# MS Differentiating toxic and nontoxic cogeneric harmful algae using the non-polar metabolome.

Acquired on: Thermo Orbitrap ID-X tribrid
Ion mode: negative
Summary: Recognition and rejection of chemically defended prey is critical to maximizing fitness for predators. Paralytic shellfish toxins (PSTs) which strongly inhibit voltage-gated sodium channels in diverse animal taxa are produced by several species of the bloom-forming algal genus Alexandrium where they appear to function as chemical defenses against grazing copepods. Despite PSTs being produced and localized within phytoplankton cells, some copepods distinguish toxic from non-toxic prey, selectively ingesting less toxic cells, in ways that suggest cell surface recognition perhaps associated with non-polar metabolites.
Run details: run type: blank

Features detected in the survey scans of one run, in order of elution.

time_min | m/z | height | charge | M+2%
1.61 | 389.005 | 5.0e4 | - | -
1.63 | 356.078 | 5.0e4 | - | -
1.63 | 711.027 | 4.3e4 | - | -
1.63 | 677.025 | 4.2e4 | - | -
1.64 | 207.837 | 9.1e4 | - | -
1.64 | 339.007 | 4.9e4 | - | -
1.64 | 235.926 | 4.4e4 | - | -
1.65 | 464.999 | 4.0e4 | - | -
1.66 | 182.988 | 6.5e4 | - | -
1.66 | 351.221 | 6.0e4 | - | -
1.67 | 346.144 | 4.8e4 | - | -
1.67 | 470.021 | 4.3e4 | - | -
1.68 | 618.960 | 6.7e4 | - | -
1.68 | 327.190 | 6.4e4 | - | -
1.68 | 713.043 | 4.1e4 | - | -
1.69 | 249.150 | 6.2e4 | - | -
1.69 | 454.191 | 6.1e4 | - | -
1.69 | 606.365 | 5.3e4 | - | -
1.69 | 497.005 | 4.1e4 | - | -
1.70 | 397.238 | 1.1e5 | 1 | -
1.70 | 367.020 | 4.8e4 | - | -
1.70 | 250.849 | 5.5e4 | - | -
1.70 | 659.014 | 4.0e4 | - | -
1.71 | 422.328 | 7.3e4 | - | -
1.71 | 250.847 | 6.7e4 | - | -
1.71 | 182.988 | 6.1e4 | - | -
1.71 | 631.019 | 5.3e4 | - | -
1.71 | 231.885 | 5.0e4 | - | -
1.71 | 371.014 | 4.4e4 | - | -
1.71 | 401.881 | 4.1e4 | - | -
1.71 | 645.018 | 4.1e4 | - | -
1.72 | 321.814 | 7.1e4 | - | -
1.72 | 455.281 | 6.6e4 | - | -
1.72 | 731.034 | 4.8e4 | - | -
1.72 | 523.002 | 4.8e4 | - | -
1.72 | 709.048 | 4.8e4 | - | -
1.72 | 879.045 | 4.4e4 | - | -
1.72 | 256.986 | 4.3e4 | - | -
1.72 | 245.003 | 4.3e4 | - | -
1.72 | 383.143 | 4.2e4 | - | -
1.72 | 377.004 | 4.1e4 | - | -
1.72 | 263.773 | 4.1e4 | - | -
1.73 | 651.376 | 1.1e5 | - | -
1.73 | 441.253 | 8.9e4 | - | -
1.73 | 423.291 | 8.6e4 | - | -
1.73 | 365.248 | 8.2e4 | - | -
1.73 | 455.143 | 6.4e4 | - | -
1.73 | 323.190 | 5.4e4 | - | -
1.73 | 788.975 | 5.2e4 | - | -
1.73 | 739.058 | 4.6e4 | - | -
1.73 | 517.011 | 4.5e4 | - | -
1.73 | 677.042 | 4.4e4 | - | -
1.73 | 801.017 | 4.4e4 | - | -
1.73 | 386.989 | 4.3e4 | - | -
1.73 | 711.064 | 4.2e4 | - | -
1.73 | 252.846 | 4.2e4 | - | -
1.73 | 319.001 | 4.1e4 | - | -
1.73 | 695.032 | 4.0e4 | - | -
1.74 | 215.846 | 1.0e5 | - | -
1.74 | 461.160 | 8.3e4 | - | -
1.74 | 319.817 | 7.8e4 | - | -
1.74 | 763.020 | 4.5e4 | - | -
1.74 | 431.015 | 4.5e4 | - | -
1.74 | 513.020 | 4.5e4 | - | -
1.74 | 462.002 | 4.0e4 | - | -
1.75 | 541.228 | 1.0e5 | - | -
1.75 | 439.165 | 7.7e4 | - | -
1.75 | 485.280 | 6.0e4 | - | -
1.75 | 463.999 | 5.7e4 | - | -
1.75 | 701.023 | 5.1e4 | - | -
1.75 | 743.034 | 4.7e4 | - | -
1.75 | 629.024 | 4.7e4 | - | -
1.75 | 581.022 | 4.5e4 | - | -
1.75 | 527.016 | 4.1e4 | - | -
1.75 | 481.013 | 4.0e4 | - | -
1.76 | 430.088 | 9.6e4 | - | -
1.76 | 427.249 | 7.1e4 | - | -
1.76 | 555.007 | 6.4e4 | - | -
1.76 | 783.026 | 5.7e4 | - | -
1.76 | 595.021 | 5.4e4 | - | -
1.76 | 643.308 | 5.2e4 | - | -
1.76 | 611.033 | 5.1e4 | - | -
1.76 | 221.830 | 5.1e4 | - | -
1.76 | 262.995 | 5.0e4 | - | -
1.76 | 637.010 | 5.0e4 | - | -
1.76 | 429.017 | 4.8e4 | - | -
1.76 | 298.145 | 4.6e4 | - | -
1.76 | 861.055 | 4.5e4 | - | -
1.76 | 761.061 | 4.4e4 | - | -
1.76 | 278.875 | 4.1e4 | - | -
1.76 | 861.018 | 4.1e4 | - | -
1.76 | 632.999 | 4.0e4 | - | -
1.77 | 597.318 | 6.7e4 | - | -
1.77 | 794.951 | 6.3e4 | - | -
1.77 | 729.054 | 6.0e4 | - | -
1.77 | 383.014 | 5.2e4 | - | -
1.77 | 368.998 | 5.1e4 | - | -
1.77 | 197.852 | 4.8e4 | - | -
1.77 | 563.032 | 4.5e4 | - | -
1.77 | 807.082 | 4.3e4 | - | -
